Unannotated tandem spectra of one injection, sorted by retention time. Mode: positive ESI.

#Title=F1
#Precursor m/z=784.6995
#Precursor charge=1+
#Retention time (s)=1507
Peak | MZ | relative abundance [%]
1 | 784.6960 | 100
2 | 601.5801 | 15
3 | 522.4420 | 34
4 | 520.3621 | 4
5 | 504.4330 | 15
6 | 502.4120 | 16
7 | 445.2880 | 2
8 | 339.1950 | 2
9 | 186.0470 | 5
10 | 182.9060 | 31
11 | 127.8870 | 12
12 | 126.0970 | 6
13 | 106.8730 | 8
14 | 105.9140 | 6
15 | 100.9720 | 2
16 | 97.1100 | 5
17 | 95.9740 | 9
18 | 94.1280 | 6

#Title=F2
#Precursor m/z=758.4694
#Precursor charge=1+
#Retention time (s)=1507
Peak | MZ | relative abundance [%]
1 | 575.5690 | 4
2 | 520.3420 | 1
3 | 502.4230 | 4
4 | 496.3980 | 10
5 | 478.3810 | 4
6 | 183.8740 | 100
7 | 98.1230 | 3

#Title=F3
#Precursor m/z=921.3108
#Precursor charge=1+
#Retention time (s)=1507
Peak | MZ | relative abundance [%]
1 | 880.4250 | 15
2 | 785.2720 | 12
3 | 747.6230 | 15
4 | 718.6730 | 15
5 | 596.8220 | 12
6 | 544.7090 | 16
7 | 540.3141 | 31
8 | 490.2940 | 35
9 | 473.0941 | 22
10 | 450.2300 | 11
11 | 409.1691 | 12
12 | 221.0280 | 12
13 | 201.1651 | 24
14 | 183.9730 | 13
15 | 180.8700 | 21
16 | 136.0440 | 11
17 | 129.9741 | 31
18 | 85.9851 | 100

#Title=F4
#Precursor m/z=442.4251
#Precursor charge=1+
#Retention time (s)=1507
Peak | MZ | relative abundance [%]
1 | 389.3541 | 5
2 | 372.9181 | 5
3 | 335.2540 | 5
4 | 285.1841 | 4
5 | 158.9421 | 4
6 | 131.0840 | 20
7 | 124.1660 | 4
8 | 123.1370 | 6
9 | 113.0450 | 100
10 | 102.0360 | 6
11 | 100.0930 | 4
12 | 94.9930 | 31
13 | 85.1070 | 40
14 | 81.0560 | 4
15 | 71.0380 | 9
16 | 67.0331 | 58
17 | 58.9850 | 4
18 | 56.9900 | 6

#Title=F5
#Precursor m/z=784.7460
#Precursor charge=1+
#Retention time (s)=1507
Peak | MZ | relative abundance [%]
1 | 602.6321 | 3
2 | 523.4020 | 5
3 | 522.4301 | 3
4 | 505.3791 | 2
5 | 504.3780 | 2
6 | 503.3900 | 2
7 | 502.4000 | 1
8 | 185.9920 | 3
9 | 183.8640 | 100
10 | 182.8460 | 3
11 | 126.0720 | 7
12 | 104.9160 | 3

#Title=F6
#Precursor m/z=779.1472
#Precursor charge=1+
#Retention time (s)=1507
Peak | MZ | relative abundance [%]
1 | 721.5700 | 45
2 | 597.5960 | 100
3 | 576.1920 | 2
4 | 575.5640 | 36
5 | 465.3030 | 4
6 | 441.2780 | 1
7 | 239.2020 | 1
8 | 184.0020 | 51
9 | 146.9740 | 47
10 | 124.9410 | 2
11 | 123.1140 | 1
12 | 108.9980 | 2
13 | 95.1170 | 2
14 | 86.0441 | 20
15 | 83.0591 | 1
16 | 81.0350 | 2
17 | 70.9621 | 2

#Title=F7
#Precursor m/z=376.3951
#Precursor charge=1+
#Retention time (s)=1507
Peak | MZ | relative abundance [%]
1 | 358.2171 | 54
2 | 341.2290 | 68
3 | 294.3101 | 26
4 | 243.0351 | 35
5 | 240.1290 | 26
6 | 215.2421 | 68
7 | 161.1111 | 100
8 | 149.1591 | 37
9 | 147.0370 | 94
10 | 135.0070 | 89
11 | 133.0161 | 37
12 | 127.1671 | 27
13 | 123.0670 | 40
14 | 94.9910 | 52
15 | 82.9491 | 35
16 | 80.9960 | 51
17 | 70.9801 | 26
18 | 56.9620 | 25

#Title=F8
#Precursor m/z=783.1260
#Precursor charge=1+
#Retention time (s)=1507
Peak | MZ | relative abundance [%]
1 | 601.5790 | 2
2 | 522.4080 | 3
3 | 504.4490 | 2
4 | 502.3850 | 2
5 | 183.9720 | 100

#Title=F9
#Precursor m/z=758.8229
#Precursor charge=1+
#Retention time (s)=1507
Peak | MZ | relative abundance [%]
1 | 576.6191 | 6
2 | 570.6090 | 2
3 | 521.3820 | 1
4 | 503.3630 | 4
5 | 502.3560 | 3
6 | 497.4170 | 8
7 | 496.4110 | 6
8 | 479.3271 | 3
9 | 478.3430 | 2
10 | 185.9630 | 4
11 | 184.0660 | 100
12 | 104.8540 | 6
13 | 101.0620 | 1
14 | 99.9310 | 2

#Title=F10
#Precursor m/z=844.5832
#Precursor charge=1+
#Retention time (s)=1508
Peak | MZ | relative abundance [%]
1 | 785.6121 | 7
2 | 739.4811 | 2
3 | 661.5240 | 27
4 | 639.5580 | 3
5 | 520.5840 | 4
6 | 502.5261 | 3
7 | 282.2501 | 3
8 | 264.2770 | 26
9 | 256.1890 | 2
10 | 186.0031 | 3
11 | 185.0370 | 8
12 | 184.1010 | 100
13 | 146.9970 | 11
14 | 124.9700 | 3
15 | 104.0931 | 4
16 | 95.0860 | 3
17 | 86.1180 | 12
18 | 81.0541 | 2

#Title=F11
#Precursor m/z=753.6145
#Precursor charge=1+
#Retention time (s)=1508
Peak | MZ | relative abundance [%]
1 | 570.6370 | 36
2 | 272.3030 | 2
3 | 225.1810 | 1
4 | 186.0031 | 8
5 | 184.9861 | 19
6 | 184.0011 | 100
7 | 125.0690 | 2

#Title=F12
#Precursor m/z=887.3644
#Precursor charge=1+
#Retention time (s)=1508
Peak | MZ | relative abundance [%]
1 | 841.6610 | 21
2 | 627.5270 | 64
3 | 605.3190 | 16
4 | 528.3760 | 8
5 | 523.1100 | 13
6 | 505.2371 | 17
7 | 504.3700 | 46
8 | 503.3360 | 11
9 | 502.3410 | 100
10 | 341.2621 | 47
11 | 287.2740 | 15
12 | 243.0240 | 14
13 | 242.0971 | 11
14 | 184.9921 | 9
15 | 184.0240 | 32
16 | 142.1290 | 56
17 | 104.0880 | 17
18 | 86.0290 | 21

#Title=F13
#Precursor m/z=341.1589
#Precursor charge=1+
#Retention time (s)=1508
Peak | MZ | relative abundance [%]
1 | 325.0001 | 41
2 | 323.2041 | 7
3 | 285.0630 | 2
4 | 269.1340 | 3
5 | 246.9311 | 2
6 | 225.0190 | 3
7 | 216.8870 | 3
8 | 111.0190 | 4
9 | 99.0881 | 78
10 | 97.0820 | 6
11 | 91.0311 | 80
12 | 85.0860 | 6
13 | 80.9971 | 8
14 | 75.0150 | 6
15 | 73.0321 | 100
16 | 71.0950 | 8
17 | 56.9410 | 14
18 | 54.9400 | 15

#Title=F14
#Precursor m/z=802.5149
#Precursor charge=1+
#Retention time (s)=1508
Peak | MZ | relative abundance [%]
1 | 743.6440 | 1
2 | 743.3120 | 1
3 | 661.4720 | 12
4 | 619.5391 | 7
5 | 605.5850 | 4
6 | 605.2350 | 2
7 | 549.3260 | 4
8 | 493.2760 | 1
9 | 186.1690 | 2
10 | 185.0591 | 10
11 | 184.0381 | 100
12 | 146.8910 | 1
13 | 124.9151 | 1
14 | 104.1410 | 2
15 | 95.0690 | 1
16 | 86.0550 | 6

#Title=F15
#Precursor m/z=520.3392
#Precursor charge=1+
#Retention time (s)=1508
Peak | MZ | relative abundance [%]
1 | 502.4101 | 10
2 | 383.3730 | 2
3 | 337.3250 | 1
4 | 299.9861 | 1
5 | 282.2350 | 2
6 | 280.3321 | 1
7 | 264.2271 | 13
8 | 258.1490 | 1
9 | 184.0641 | 100
10 | 159.0180 | 2
11 | 104.0930 | 41
12 | 86.0281 | 3
13 | 59.8910 | 1

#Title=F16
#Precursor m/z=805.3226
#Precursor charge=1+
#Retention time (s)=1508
Peak | MZ | relative abundance [%]
1 | 788.4200 | 7
2 | 746.4960 | 28
3 | 745.4830 | 5
4 | 623.1240 | 5
5 | 622.5261 | 100
6 | 621.5200 | 12
7 | 600.5540 | 10
8 | 522.3420 | 4
9 | 521.9431 | 5
10 | 328.2760 | 5
11 | 286.2921 | 9
12 | 267.1990 | 5
13 | 184.9760 | 5
14 | 184.0681 | 30
15 | 146.9380 | 24
16 | 95.0950 | 6
17 | 86.0750 | 15
18 | 71.0470 | 4

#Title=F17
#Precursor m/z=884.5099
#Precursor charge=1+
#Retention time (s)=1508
Peak | MZ | relative abundance [%]
1 | 604.1790 | 10
2 | 601.5600 | 50
3 | 532.2810 | 11
4 | 526.2100 | 18
5 | 516.3831 | 13
6 | 514.1270 | 12
7 | 487.2410 | 10
8 | 473.5370 | 8
9 | 425.2701 | 12
10 | 371.1170 | 9
11 | 347.0471 | 8
12 | 343.9101 | 9
13 | 308.1230 | 9
14 | 283.9590 | 100
15 | 267.9890 | 69
16 | 184.0470 | 74
17 | 104.0591 | 39
18 | 86.0370 | 20

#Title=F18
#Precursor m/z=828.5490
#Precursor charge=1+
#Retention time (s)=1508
Peak | MZ | relative abundance [%]
1 | 770.0560 | 2
2 | 769.4871 | 30
3 | 646.0281 | 4
4 | 645.4570 | 100
5 | 623.7881 | 6
6 | 623.4540 | 6
7 | 572.3130 | 1
8 | 513.4450 | 1
9 | 502.3400 | 2
10 | 447.2780 | 1
11 | 441.4470 | 1
12 | 306.9510 | 3
13 | 305.8260 | 2
14 | 185.1260 | 2
15 | 184.0961 | 73
16 | 147.0390 | 12
17 | 117.1160 | 1
18 | 86.1010 | 15

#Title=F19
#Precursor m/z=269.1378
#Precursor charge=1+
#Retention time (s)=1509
Peak | MZ | relative abundance [%]
1 | 228.1711 | 6
2 | 227.8060 | 6
3 | 209.9720 | 6
4 | 195.9480 | 8
5 | 183.9871 | 6
6 | 158.0851 | 18
7 | 153.0280 | 8
8 | 123.0290 | 6
9 | 111.1380 | 8
10 | 109.0710 | 10
11 | 99.0250 | 100
12 | 84.9870 | 7
13 | 80.9510 | 7
14 | 71.0050 | 25
15 | 69.0141 | 20
16 | 56.9531 | 41
17 | 55.9150 | 12
18 | 54.9341 | 49

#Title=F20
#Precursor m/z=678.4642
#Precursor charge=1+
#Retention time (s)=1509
Peak | MZ | relative abundance [%]
1 | 678.4670 | 5
2 | 661.4730 | 100
3 | 624.4360 | 1
4 | 606.1851 | 1
5 | 605.4250 | 65
6 | 549.3420 | 29
7 | 548.8560 | 1
8 | 493.2401 | 7
9 | 488.2480 | 1
10 | 386.7981 | 1
11 | 305.3770 | 1
12 | 291.1161 | 2
13 | 186.1300 | 2
14 | 185.1571 | 2
15 | 184.0891 | 41
16 | 133.0080 | 2
17 | 88.9821 | 3
18 | 86.0640 | 1

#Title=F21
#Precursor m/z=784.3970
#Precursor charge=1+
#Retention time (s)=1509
Peak | MZ | relative abundance [%]
1 | 601.6060 | 5
2 | 522.4030 | 11
3 | 520.3820 | 2
4 | 504.3960 | 5
5 | 502.3751 | 5
6 | 186.0230 | 2
7 | 183.9160 | 100
8 | 125.9340 | 3
9 | 105.0590 | 5
10 | 99.0620 | 3
11 | 97.8690 | 2
12 | 86.9620 | 26

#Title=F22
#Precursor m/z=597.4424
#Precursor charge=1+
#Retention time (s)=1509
Peak | MZ | relative abundance [%]
1 | 542.3370 | 3
2 | 541.4401 | 100
3 | 485.3170 | 61
4 | 429.3720 | 6
5 | 411.2430 | 1
6 | 95.0610 | 1
7 | 83.0160 | 3
8 | 80.9960 | 1

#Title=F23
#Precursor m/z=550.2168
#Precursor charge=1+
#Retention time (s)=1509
Peak | MZ | relative abundance [%]
1 | 494.2780 | 33
2 | 469.0190 | 92
3 | 426.9690 | 60
4 | 426.6590 | 77
5 | 385.0981 | 54
6 | 357.0280 | 30
7 | 300.0710 | 30
8 | 299.0610 | 36
9 | 242.0730 | 38
10 | 240.9020 | 46
11 | 240.1080 | 100
12 | 239.0291 | 71
13 | 227.0240 | 48
14 | 226.0290 | 51
15 | 223.9480 | 31
16 | 222.0771 | 46
17 | 221.0640 | 55
18 | 85.9660 | 28

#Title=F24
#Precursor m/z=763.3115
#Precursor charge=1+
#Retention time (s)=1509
Peak | MZ | relative abundance [%]
1 | 747.3961 | 34
2 | 746.9290 | 1
3 | 623.5970 | 6
4 | 287.9991 | 2
5 | 287.2661 | 100
6 | 286.2891 | 58
7 | 285.8981 | 2
8 | 184.1481 | 8

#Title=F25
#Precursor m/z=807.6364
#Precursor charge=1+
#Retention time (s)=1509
Peak | MZ | relative abundance [%]
1 | 749.5740 | 2
2 | 625.5941 | 6
3 | 552.3530 | 3
4 | 524.3831 | 1
5 | 522.4570 | 1
6 | 496.4270 | 5
7 | 478.4130 | 3
8 | 183.7840 | 100
9 | 88.0520 | 31

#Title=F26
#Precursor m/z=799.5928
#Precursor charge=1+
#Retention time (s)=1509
Peak | MZ | relative abundance [%]
1 | 740.3930 | 2
2 | 676.1970 | 1
3 | 675.4841 | 3
4 | 616.6080 | 1
5 | 504.4480 | 1
6 | 502.3231 | 3
7 | 483.1890 | 1
8 | 199.0440 | 1
9 | 198.0790 | 10
10 | 187.1760 | 2
11 | 186.0800 | 21
12 | 185.0760 | 36
13 | 184.0251 | 100
14 | 127.0770 | 1
15 | 124.9660 | 3
16 | 87.1180 | 2
17 | 86.1100 | 7

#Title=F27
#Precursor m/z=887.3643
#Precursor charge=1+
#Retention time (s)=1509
Peak | MZ | relative abundance [%]
1 | 842.6930 | 19
2 | 842.3710 | 11
3 | 628.6070 | 40
4 | 627.7050 | 12
5 | 527.0730 | 13
6 | 504.4330 | 47
7 | 503.3690 | 24
8 | 502.9600 | 27
9 | 502.3591 | 36
10 | 341.1830 | 39
11 | 286.9730 | 24
12 | 286.0481 | 14
13 | 267.2420 | 70
14 | 259.7840 | 12
15 | 184.0640 | 100
16 | 142.1070 | 20
17 | 95.0840 | 17
18 | 83.0811 | 11

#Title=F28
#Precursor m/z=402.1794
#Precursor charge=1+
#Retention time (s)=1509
Peak | MZ | relative abundance [%]
1 | 347.2180 | 13
2 | 300.0390 | 32
3 | 296.0190 | 69
4 | 295.0160 | 14
5 | 240.0730 | 38
6 | 239.2310 | 41
7 | 226.0161 | 63
8 | 225.1270 | 37
9 | 224.7620 | 14
10 | 222.1140 | 42
11 | 221.1680 | 22
12 | 185.0190 | 14
13 | 171.1261 | 28
14 | 168.0251 | 11
15 | 167.0220 | 23
16 | 99.9540 | 25
17 | 99.0661 | 100
18 | 91.0880 | 12

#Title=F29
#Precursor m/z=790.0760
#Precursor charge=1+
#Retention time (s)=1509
Peak | MZ | relative abundance [%]
1 | 772.3000 | 6
2 | 649.5290 | 7
3 | 495.0520 | 5
4 | 494.7201 | 4
5 | 489.9950 | 6
6 | 457.4510 | 4
7 | 456.9471 | 30
8 | 389.0160 | 8
9 | 330.1301 | 4
10 | 329.3091 | 5
11 | 314.3300 | 23
12 | 296.2480 | 12
13 | 184.0401 | 100
14 | 109.0610 | 8
15 | 95.1281 | 9
16 | 86.0810 | 10
17 | 81.0410 | 5
18 | 71.0691 | 24

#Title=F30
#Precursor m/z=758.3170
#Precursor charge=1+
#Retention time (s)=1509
Peak | MZ | relative abundance [%]
1 | 575.5991 | 3
2 | 502.3970 | 3
3 | 496.4081 | 8
4 | 478.4240 | 3
5 | 183.8610 | 100
6 | 183.1350 | 7
7 | 126.0900 | 5
8 | 104.9790 | 2
9 | 87.0320 | 6

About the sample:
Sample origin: Homo sapiens
Mass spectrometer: Orbitrap Eclipse
Preparation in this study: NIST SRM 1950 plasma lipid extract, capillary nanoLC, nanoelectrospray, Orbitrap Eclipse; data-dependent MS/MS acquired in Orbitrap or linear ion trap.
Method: MS/MS in quadrupole linear ion trap
Material: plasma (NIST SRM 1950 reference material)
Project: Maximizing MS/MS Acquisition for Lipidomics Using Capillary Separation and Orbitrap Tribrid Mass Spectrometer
